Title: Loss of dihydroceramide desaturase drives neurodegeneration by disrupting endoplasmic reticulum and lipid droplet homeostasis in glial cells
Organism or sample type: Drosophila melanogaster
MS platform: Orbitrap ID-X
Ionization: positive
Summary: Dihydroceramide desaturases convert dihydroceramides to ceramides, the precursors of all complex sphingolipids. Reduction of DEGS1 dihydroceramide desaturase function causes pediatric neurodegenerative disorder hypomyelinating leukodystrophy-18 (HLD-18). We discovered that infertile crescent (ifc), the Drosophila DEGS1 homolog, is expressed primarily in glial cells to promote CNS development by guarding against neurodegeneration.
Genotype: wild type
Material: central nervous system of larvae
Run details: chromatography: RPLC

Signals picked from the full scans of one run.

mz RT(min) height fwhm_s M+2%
526.863 1.53 1.5e6 7 -
300.199 1.53 1.1e6 6 -
555.364 1.53 8.2e5 6 -
351.243 1.53 5.0e5 6 -
599.390 1.54 8.1e6 6 7
526.361 1.54 2.4e6 7 -
416.228 1.55 5.1e5 6 -
316.238 1.61 5.4e5 5 -
613.406 1.62 2.7e6 3 7
327.073 1.62 2.6e6 3 9
223.090 1.62 1.2e6 7 5
273.167 1.62 1.1e6 4 -
419.775 1.62 9.1e5 4 -
414.249 1.62 6.1e5 3 4
334.238 1.64 1.3e6 3 2
533.369 1.65 1.2e6 5 -
441.788 1.65 7.6e6 4 -
882.568 1.65 4.4e6 4 15
758.569 1.65 5.7e5 2 -
531.408 1.65 5.2e5 2 -
699.406 1.67 4.9e5 4 11
430.243 1.69 1.8e7 4 4
331.209 1.69 4.5e5 4 -
273.102 1.77 5.1e5 4 -
228.196 1.86 9.4e5 6 -
205.079 1.88 2.4e7 4 5
471.073 1.88 5.6e6 5 54
308.028 1.89 9.8e5 7 -
267.001 1.89 8.1e5 7 40
310.026 1.91 4.3e5 7 -
448.796 1.91 6.6e5 4 -
548.379 1.94 5.8e5 4 6
504.353 1.95 9.4e5 4 6
532.384 1.95 5.1e5 4 -
488.358 1.97 5.9e5 4 -
460.327 1.97 4.9e5 4 4
460.269 2.00 1.2e6 4 4
415.212 2.00 5.2e5 4 4
713.422 2.00 3.7e6 4 10
357.215 2.00 4.9e5 4 -
389.254 2.00 4.5e5 9 -
583.377 2.02 2.4e6 9 -
296.118 2.04 6.7e5 4 2
219.095 2.05 1.7e6 4 4
281.111 2.05 1.2e6 6 4
299.121 2.07 1.4e6 6 -
281.138 2.16 7.8e5 4 -
346.222 2.16 5.8e5 5 -
473.264 2.16 5.2e5 5 7
460.269 2.17 7.3e7 4 5
415.211 2.17 4.0e7 4 4
502.316 2.17 1.3e7 5 5
432.238 2.17 7.1e6 4 4
488.301 2.17 5.8e6 5 5
516.332 2.17 3.8e6 5 6
458.254 2.17 1.9e6 3 18
459.249 2.17 1.4e6 5 7
453.168 2.17 5.1e5 4 6
846.442 2.17 4.9e5 3 16
437.193 2.17 4.8e5 4 -
397.201 2.17 4.4e5 4 -
270.316 2.19 1.2e6 5 -
250.119 2.24 1.2e6 4 -
507.272 2.24 4.6e5 4 5
551.298 2.27 1.6e6 4 5
573.280 2.27 5.4e5 4 5
596.356 2.27 4.8e5 4 7
595.324 2.28 5.4e6 5 6
617.306 2.28 7.5e5 4 -
612.351 2.28 1.6e6 4 6
640.382 2.29 1.1e6 5 7
639.350 2.30 6.4e6 4 7
656.377 2.30 6.4e6 4 8
788.456 2.30 3.2e6 5 11
684.408 2.30 1.3e6 4 8
832.482 2.30 1.2e6 4 12
728.435 2.30 9.8e5 5 10
876.508 2.30 5.0e5 4 13
661.332 2.30 4.3e5 4 7
700.403 2.30 7.9e6 5 8
744.429 2.30 6.0e6 4 10
683.377 2.30 3.4e6 5 9
727.403 2.30 1.4e6 4 8
772.461 2.30 5.7e5 5 11
771.429 2.30 4.4e5 5 12
387.193 2.33 7.0e5 4 -
432.251 2.33 1.1e6 4 -
415.212 2.37 3.4e6 8 4
460.269 2.38 5.1e6 6 5
502.316 2.38 6.4e5 6 5
304.285 2.41 7.2e5 5 2
304.300 2.43 2.0e6 5 2
526.359 2.57 7.3e5 5 5
498.804 2.62 1.7e6 5 -
245.111 2.62 1.3e6 5 5
996.600 2.62 9.2e5 5 20
540.374 2.71 5.0e5 5 5
256.300 2.72 5.9e5 5 -
298.347 2.84 2.8e6 5 2
484.306 2.86 5.2e5 4 6
724.966 2.86 4.5e5 21 -
442.259 2.86 4.7e5 4 4
478.322 2.88 2.7e6 5 6
478.236 2.91 1.2e6 4 30
433.178 2.91 8.0e5 4 32
520.283 2.91 6.9e5 4 31
517.353 3.03 5.5e5 5 -
722.469 3.06 4.8e5 5 12
972.646 3.07 6.8e5 5 17
495.340 3.07 8.1e5 5 -
398.327 3.08 1.2e6 6 3
678.442 3.10 8.3e5 5 9
928.620 3.11 1.6e6 5 16
473.327 3.11 1.1e6 5 -
634.416 3.13 1.2e6 5 8
567.364 3.13 8.1e5 5 7
884.594 3.15 3.9e6 5 15
451.314 3.15 6.9e5 5 -
590.390 3.16 1.7e6 5 6
618.421 3.17 4.2e5 5 7
574.395 3.18 7.6e5 5 8
868.599 3.18 5.6e5 5 13
528.411 3.18 4.4e5 9 -
840.568 3.19 7.9e6 5 14
546.364 3.19 2.4e6 5 5
530.369 3.22 1.2e6 5 6
502.338 3.23 1.8e6 5 5
824.573 3.23 1.1e6 5 13
484.385 3.23 4.8e5 9 5
796.541 3.24 1.4e7 5 12
486.343 3.27 1.9e6 5 5
458.311 3.27 1.1e6 5 4
780.547 3.28 2.0e6 5 12
773.445 3.28 4.2e5 5 11
752.515 3.29 2.4e7 5 11
440.358 3.29 4.7e5 9 4
442.316 3.29 1.7e6 5 4
414.285 3.30 4.8e5 5 -
736.520 3.32 3.1e6 5 11
398.290 3.32 6.7e5 5 3
729.419 3.32 6.4e5 5 8
713.445 3.32 4.4e5 5 12
708.489 3.34 3.4e7 5 10
332.331 3.36 1.6e6 6 -
669.418 3.37 6.9e5 5 11
664.463 3.39 5.1e7 5 9
692.494 3.39 5.0e6 5 10
685.392 3.39 1.1e6 5 6
648.468 3.44 7.5e6 4 8
625.392 3.44 9.4e5 5 10
620.437 3.44 6.8e7 6 8
641.366 3.44 1.3e6 5 7
606.448 3.48 8.6e5 5 -
598.343 3.48 5.2e5 5 -
646.489 3.48 4.7e5 4 -
576.410 3.50 7.6e7 6 7
604.442 3.50 1.1e7 5 -
597.340 3.50 1.5e6 5 -
581.366 3.50 1.0e6 5 -
559.384 3.50 6.9e5 5 -
515.358 3.55 1.7e6 5 5
532.384 3.56 8.2e7 6 6
560.416 3.56 1.8e7 5 6
602.463 3.56 5.8e5 4 -
537.340 3.56 1.5e6 6 7
553.314 3.56 1.3e6 5 7
281.295 3.60 9.8e5 7 -
726.845 3.60 4.3e5 298 -
488.358 3.61 7.2e7 6 5
516.389 3.61 2.5e7 5 5
471.332 3.61 3.8e6 5 5
493.313 3.61 2.4e6 6 5
558.436 3.61 1.1e6 4 -
544.421 3.61 6.4e5 4 9
509.288 3.62 9.2e5 5 -
444.332 3.67 4.3e7 5 4
472.363 3.67 3.1e7 6 5
427.306 3.67 6.1e6 5 3
514.410 3.67 1.3e6 6 -
528.426 3.67 4.4e5 5 10
500.395 3.68 6.2e5 6 6
449.287 3.69 1.1e6 6 -
428.337 3.72 1.8e7 5 4
400.306 3.72 1.4e7 5 3
383.279 3.72 5.0e6 5 3
418.353 3.72 1.4e6 8 3
271.154 3.72 8.1e5 5 -
470.384 3.73 1.6e6 5 -
456.368 3.73 8.3e5 5 5
355.284 3.73 7.8e5 8 -
405.261 3.73 7.0e5 6 4
484.400 3.73 4.4e5 5 8
356.280 3.77 2.6e6 5 2
227.128 3.77 4.5e5 5 -
384.311 3.77 3.8e6 5 3
640.393 3.79 1.1e6 9 -
542.426 3.83 4.5e5 12 -
326.378 3.91 1.3e6 7 3
284.331 3.91 1.1e6 8 -
498.400 3.91 5.2e5 12 -
